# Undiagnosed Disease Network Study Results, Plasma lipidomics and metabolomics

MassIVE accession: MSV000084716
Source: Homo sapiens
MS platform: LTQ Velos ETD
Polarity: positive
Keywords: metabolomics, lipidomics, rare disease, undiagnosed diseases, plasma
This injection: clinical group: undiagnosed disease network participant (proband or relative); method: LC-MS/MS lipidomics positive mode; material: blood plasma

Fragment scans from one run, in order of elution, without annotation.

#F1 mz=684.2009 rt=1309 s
# very strong
341.0177
# strong
359.0287	355.0700	221.0844
# medium
149.0448	225.0429	429.0885	285.0097	281.0513	400.9845	239.0951	299.0616
# weak
266.9989	147.0656	207.0324	475.0040	223.0639	418.9937	266.2842	167.0552	324.9871	415.0382

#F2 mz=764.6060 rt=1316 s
# very strong
183.9625
# medium
184.9967	185.9988

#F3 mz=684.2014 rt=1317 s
# very strong
341.0179
# strong
359.0288	355.0702	221.0845	149.0449	429.0889
# medium
225.0430	281.0513	285.0098	400.9847	239.0952	299.0619	266.9989	207.0325
# weak
147.0656	475.0039	223.0639	418.9946	415.0384	324.9876	167.0556

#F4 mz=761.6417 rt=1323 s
# very strong
183.9823
# strong
184.9963
# medium
743.5249	186.0208

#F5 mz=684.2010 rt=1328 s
# very strong
341.0176
# strong
359.0285	355.0699	221.0843	429.0885
# medium
149.0448	225.0428	400.9845	281.0512	285.0096	239.0950	299.0617
# weak
207.0322	266.9988	147.0656	475.0034	223.0634	418.9948	415.0375	167.0556	295.1028

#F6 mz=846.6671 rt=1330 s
# very strong
788.5767
# strong
661.6051	787.6071
# weak
786.9307	816.7590	797.4724

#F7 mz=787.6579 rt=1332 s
# very strong
184.0325
# medium
185.0264	769.6995
# weak
186.1242

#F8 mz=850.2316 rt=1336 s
# very strong
790.5317	237.0686
# strong
791.5295	238.0878
# medium
184.0480	355.0621	239.0492	817.1077	357.1453	356.1185	666.5862	311.1337	505.1874
# weak
667.6767	313.2044	503.0417	312.1538	789.8974	283.2422	831.5558	371.1871	373.1376

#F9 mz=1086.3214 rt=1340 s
# very strong
1038.1331
# strong
355.0096	429.0416	1052.2759	503.1111	356.0771	430.0366	504.1437
# medium
281.0996	446.1292
# weak
577.1771	578.1031	1036.9966	298.9492	341.0577	445.1260	1051.2500	342.0518	282.1650	1036.0703	800.2501	267.0273

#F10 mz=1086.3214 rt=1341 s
# very strong
355.0490
# strong
429.0558	503.0567	1037.2679	1036.5647
# medium
281.0339	1051.3406	371.2094	445.1500	341.0702	577.1372
# weak
799.1395	519.1484	1050.4670	267.0564	325.0261	1035.3625	298.9653	415.0582	1026.5793	829.0239	1020.4648

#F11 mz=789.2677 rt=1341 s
# very strong
184.0103
# strong
237.0099
# medium
238.0349
# weak
184.9745	311.0011	207.0055	370.9950	770.5839	312.1157

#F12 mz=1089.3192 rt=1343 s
# very strong
1040.0598
# strong
355.0104	1054.0748	357.0384	356.0955	430.0790	503.1298
# medium
1039.0781	267.0232	505.3128	504.0901	579.1335	506.0875	281.0520	358.1071	431.1202	429.1971	341.1069	326.7857	360.0374	432.0934	282.0019

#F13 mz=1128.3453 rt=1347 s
# very strong
1070.2089	741.1774	809.8028
# strong
1070.9550	807.6833	1037.4401	429.1644	635.0515	1069.0410	624.5400	1092.8700	795.6938	798.4248	778.6245	944.8157	1041.9955	1046.8608	1110.8558
# medium
794.9988	937.7926	416.0683	500.4501

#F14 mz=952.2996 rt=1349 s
# very strong
903.1660
# medium
237.0489	902.2475
# weak
681.0811	607.0747	311.0728

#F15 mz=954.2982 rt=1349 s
# very strong
237.0794
# medium
238.0799	239.0758
# weak
311.0980	223.0638	163.0604	207.0685

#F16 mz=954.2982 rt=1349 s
# very strong
905.1338
# medium
904.2957	236.9975
# weak
683.1160	237.9748	238.9894

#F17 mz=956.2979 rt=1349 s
# very strong
237.0793
# strong
239.0758	238.0799
# weak
240.0772	311.0980	223.0638	163.0601	313.0953	207.0683

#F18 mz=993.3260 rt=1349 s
# very strong
975.4667
# strong
353.1517	461.2418	823.6569	976.4099	933.3862	907.9821	722.2247	930.7948
# medium
947.2725	908.6272	974.6454	850.3604	561.4547	948.3854	836.7213	642.6252	309.0315
# weak
699.4119	489.8120	811.6889	807.4659

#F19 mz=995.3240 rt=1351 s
# very strong
935.7599
# strong
528.9713	855.8232	833.7120	347.3064	698.5988
# medium
742.5587	836.6241	937.6611	712.0325	838.4958	589.6283	875.4157
# weak
891.0298	433.3872

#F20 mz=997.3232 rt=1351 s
# very strong
912.5582
# strong
937.7573
# medium
649.5060	883.7584	809.2583	778.5920	810.4042	808.6504	882.5036	908.7046	854.8185	823.7720	757.2987	657.6647
# weak
443.4977	939.8440	428.0505	293.1581	356.0461	836.8151	825.9842	521.2037

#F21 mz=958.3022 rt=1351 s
# very strong
237.0794	239.0758
# strong
238.0800
# medium
240.0771	241.0729
# weak
163.0601	943.2325	942.2427	311.0972	223.0636	313.0947

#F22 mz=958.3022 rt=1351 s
# very strong
909.1877
# strong
908.2969
# weak
239.0459	237.0918	907.0260	238.0410	685.1534

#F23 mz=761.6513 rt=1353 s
# very strong
184.0094
# medium
506.0494	505.0950	282.0486	281.0327	283.0288	504.0867	743.7540
# weak
432.1147	431.0570	430.0970	284.0156	429.0438	503.0660

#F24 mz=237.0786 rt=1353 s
# very strong
219.2339	104.0685
# strong
218.0585	195.0425	179.2293
# medium
177.1241	191.8394	191.1396	213.9950	153.0621	162.8926	201.1827
# weak
122.0823	209.2221	178.0756	97.1224	205.0812	145.8469	127.1536	87.0884	140.0935	117.1512

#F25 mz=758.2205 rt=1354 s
# very strong
281.0513	341.0178
# strong
299.0618	415.0370	149.0449	221.0844	359.0287	355.0701
# medium
225.0430	429.0887	147.0657	344.9767	239.0952	326.9660	285.0099
# weak
207.0322	475.0034	167.0555	266.9990	400.9847	503.1072	223.0637

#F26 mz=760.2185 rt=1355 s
# very strong
281.0511	149.0448
# strong
299.0616	221.0843	341.0176	417.0348	343.0155	283.0484	359.0284	282.0515	225.0430	355.0699	301.0591	415.0362	342.0181	361.0258
# medium
357.0678	147.0656	416.0374	300.0621	360.0289	356.0705

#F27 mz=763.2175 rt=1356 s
# very strong
184.0734	638.5850
# strong
283.0484	149.0449	301.0592	343.0150	282.0517	284.0488	281.0516	221.0845	344.0160	361.0262	151.0416
# medium
417.0342	418.0345	223.0807	299.0617	357.0684	358.0680	342.0179	362.0264	419.0319

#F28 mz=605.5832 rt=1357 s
# very strong
588.4545	570.4943	299.2027
# strong
346.2842
# weak
569.5232	300.2309	345.2682

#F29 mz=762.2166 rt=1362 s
# very strong
149.0447	283.0480	281.0510	343.0150
# strong
301.0585	417.0341	282.0513	221.0843	361.0256	184.0726	357.0667	299.0616	300.0621	419.0324	151.0415	418.0355	223.0808	225.0428
# medium
284.0481	341.0167	342.0186	344.0153

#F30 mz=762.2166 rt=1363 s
# very strong
282.9835	507.0378	505.0407
# strong
281.0496	506.0419	431.0134	282.0318	433.0248	283.9990	432.0897
# medium
638.6155	504.0758	300.9912	284.9886	299.0768	357.0451	430.0764	343.0343	429.0626	744.9958	502.9980	359.1296

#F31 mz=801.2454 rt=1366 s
# very strong
184.0038
# medium
782.5826	185.0024
# weak
783.6885

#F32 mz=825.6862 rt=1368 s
# very strong
183.9497
# medium
766.5154	807.5475
# weak
765.5022	642.4626	796.3889

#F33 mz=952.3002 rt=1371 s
# very strong
237.0793
# strong
238.0797
# medium
311.0980
# weak
312.0984	163.0605	223.0637	225.0434

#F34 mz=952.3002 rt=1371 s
# very strong
904.0819
# medium
903.0951	236.9792
# weak
311.0144	858.6059	682.1560	237.9246

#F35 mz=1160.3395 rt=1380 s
# very strong
659.8425	356.1213	481.3177	577.9702	1029.4958
# strong
826.6582	787.6300	354.8440	903.3596	429.0406	1112.0797	503.0004	267.0130
# medium
1119.0515	998.8969	499.3011	840.6256	1112.6860	953.7891	1143.1041	824.5809	513.3973

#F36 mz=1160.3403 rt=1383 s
# very strong
503.1259	1110.6284	997.8539
# strong
810.5124	914.7895	811.6890	1024.6918	825.6522	1142.7256	1100.7501	355.1353	429.1194	816.5809	915.8418	889.6401	977.5867	824.4077	1111.3340	445.2259
# medium
961.1935	836.8571	1099.5498

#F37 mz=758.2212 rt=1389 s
# very strong
281.0510
# strong
341.0175	149.0447	299.0613	184.0732	359.0284	221.0842	415.0366	355.0698	337.2734
# medium
225.0428	338.2769	147.0656	344.9753	285.0094	326.9661	239.0951	207.0319
# weak
429.0876	266.9992	167.0555	475.0038

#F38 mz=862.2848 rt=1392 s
# very strong
237.0354
# medium
311.1060	371.0586	355.0465
# weak
445.0793	207.0233	607.1738	385.0977	429.0366	459.0957	533.0970	341.0583	223.0252	835.6774	237.7506	281.0533

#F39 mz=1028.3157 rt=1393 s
# very strong
237.0791
# medium
238.0795	239.0753
# weak
223.0638	311.0970	163.0601	207.0673

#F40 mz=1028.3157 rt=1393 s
# very strong
979.2311
# medium
978.5485	237.1245
# weak
757.1288

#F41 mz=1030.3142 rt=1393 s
# very strong
237.0791
# strong
239.0756	238.0796
# weak
240.0761	223.0637	163.0606	311.0971	225.0591	207.0682

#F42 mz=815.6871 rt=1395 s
# very strong
184.0003
# medium
184.9813	797.5796
# weak
186.0043

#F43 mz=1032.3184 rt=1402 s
# very strong
237.0795
# strong
239.0757	238.0803
# medium
240.0777
# weak
241.0721	223.0635	1017.2263	163.0602	760.7250	149.0445	1000.7150	588.3182	280.2360	207.0702	616.7371	748.0159	109.0884	1002.4026	384.3961	105.9049	352.1704	483.9807

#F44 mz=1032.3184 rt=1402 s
# very strong
983.0869
# weak
237.0507	239.0453	981.5420

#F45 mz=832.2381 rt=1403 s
# very strong
355.0701
# strong
221.0844	281.0513	299.0618	149.0449
# medium
341.0178	415.0370	359.0287	285.0098	225.0429	239.0951	400.9847	266.9990
# weak
147.0657	344.9767	429.0885	326.9660	207.0324	418.9951	167.0555

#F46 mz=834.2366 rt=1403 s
# very strong
355.0700	357.0675	221.0844
# strong
281.0511	149.0448	356.0705	299.0616
# medium
341.0175	225.0428	285.0096	283.0484	417.0349	415.0365	239.0950	282.0518	359.0285	343.0154	222.0847	147.0655	266.9989	223.0807	342.0175

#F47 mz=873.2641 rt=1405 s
# very strong
813.6980
# medium
814.6243	855.7547
# weak
854.8550	843.6888	540.1864	672.8654	787.5764	853.7559	835.7274	770.7668	739.8900	769.6388	689.7197	711.5339

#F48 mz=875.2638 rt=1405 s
# very strong
844.8041	815.5568	816.6770
# strong
835.6826	836.7189	857.6301	832.7396
# medium
843.1240	838.0425	692.6556	772.5696	749.5170	504.6144
# weak
835.0749	789.6619	738.5420

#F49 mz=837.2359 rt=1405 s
# very strong
653.6030
# strong
777.5958
# medium
652.5985	146.9817
# weak
357.0673	654.6100	358.0677	221.0842	149.0450	283.0486	356.0702	355.0693	223.0806	359.0645	778.6047	222.0847	776.5889	281.0509

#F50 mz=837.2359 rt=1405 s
# very strong
777.6090
# medium
778.5527	357.0494	358.0422	776.8593	356.0625
# weak
359.0517	355.0695	653.6030	283.0396	360.1205	506.0950

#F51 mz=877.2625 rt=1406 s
# very strong
184.1505
# strong
817.6698
# medium
858.8163	694.5679	836.3491	859.6608	848.4255
# weak
850.5999	809.6164	639.4183	714.6834	833.7908	837.6917	185.0731	638.7294	693.5898	505.3334	816.5424	601.4816	838.4354	320.2889	784.5107

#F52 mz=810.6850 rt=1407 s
# very strong
627.5876
# strong
626.5841	751.5809	184.0732
# medium
750.5776	146.9818

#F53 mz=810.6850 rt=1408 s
# very strong
750.5509	751.5137
# medium
792.6151
# weak
630.6104	627.5829	626.5931

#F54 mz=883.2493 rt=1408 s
# very strong
464.3407
# strong
184.0729
# medium
465.3439	404.3175	185.0762
# weak
436.7616	325.8084	560.3104	835.1754	700.5549	98.0174	112.9135	293.2718	419.6581	678.5027	576.8436	433.8976	593.1648	612.5749	218.2042	397.0129	217.9124

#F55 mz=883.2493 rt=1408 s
# very strong
464.2841	822.5605
# strong
823.5577	465.2966
# medium
524.2665	850.8743	864.7563	865.7428	821.8770	700.5695	824.6279	835.5774	525.3762	851.7102	836.6157	839.8979
# weak
837.6810	523.6347	849.8430	846.6454	809.5198	847.7240

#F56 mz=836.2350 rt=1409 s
# very strong
652.6006
# strong
357.0678	776.5930	653.6036
# medium
221.0841	355.0697	149.0448	356.0706	358.0674	281.0512	283.0484	777.5950	223.0806	299.0616	301.0595	282.0515	146.9819	359.0628	222.0848
# weak
417.0349	343.0147	341.0180

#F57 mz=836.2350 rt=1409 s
# very strong
776.5899
# strong
777.5826	357.0729
# medium
356.0788	355.0867	358.0658	359.1557
# weak
283.0331	431.0646	281.0228	507.1145	282.1673	505.1075	652.5417	267.1034	268.9612

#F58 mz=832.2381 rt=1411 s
# very strong
355.0698
# strong
221.0843	281.0511	299.0615
# medium
341.0175	149.0448	415.0364	285.0093	359.0285	225.0428	239.0949	400.9841	266.9990	147.0656
# weak
344.9763	429.0883	207.0328	326.9660	167.0554

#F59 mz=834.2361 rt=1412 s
# very strong
355.0699	221.0843
# strong
357.0674	281.0509	149.0447	356.0704	299.0617
# medium
225.0431	285.0089	283.0475	341.0164	359.0287	147.0657	282.0509	417.0340	343.0158	223.0805	239.0943	415.0385	300.0617	361.0267	301.0601

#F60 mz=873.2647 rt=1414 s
# very strong
813.5901
# strong
856.0106	814.4481	854.6503	812.7965
# medium
835.6315	665.7133	701.7921	843.0620	309.2824	837.9819	348.9717	731.4218	810.6954	657.4492
# weak
838.7544	273.3134	569.2830	604.3506	785.6230	353.2029	282.1819

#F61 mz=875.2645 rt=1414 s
# very strong
816.6361
# strong
815.5647	856.9932	184.0754	845.6743
# medium
528.3527	661.7199	750.6722	843.4021	857.6755	838.5966	797.5441	839.8212	867.1246	836.7508
# weak
771.7919	531.2396	515.8187	533.7895	814.7496	185.0058	705.2419

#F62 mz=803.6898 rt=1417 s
# very strong
183.9794
# medium
785.6194	184.9843
# weak
784.6646	186.0069

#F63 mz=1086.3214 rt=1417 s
# very strong
237.0794
# medium
238.0801	223.0638
# weak
163.0605	149.0447	207.0686	311.0985	225.0437	281.0517
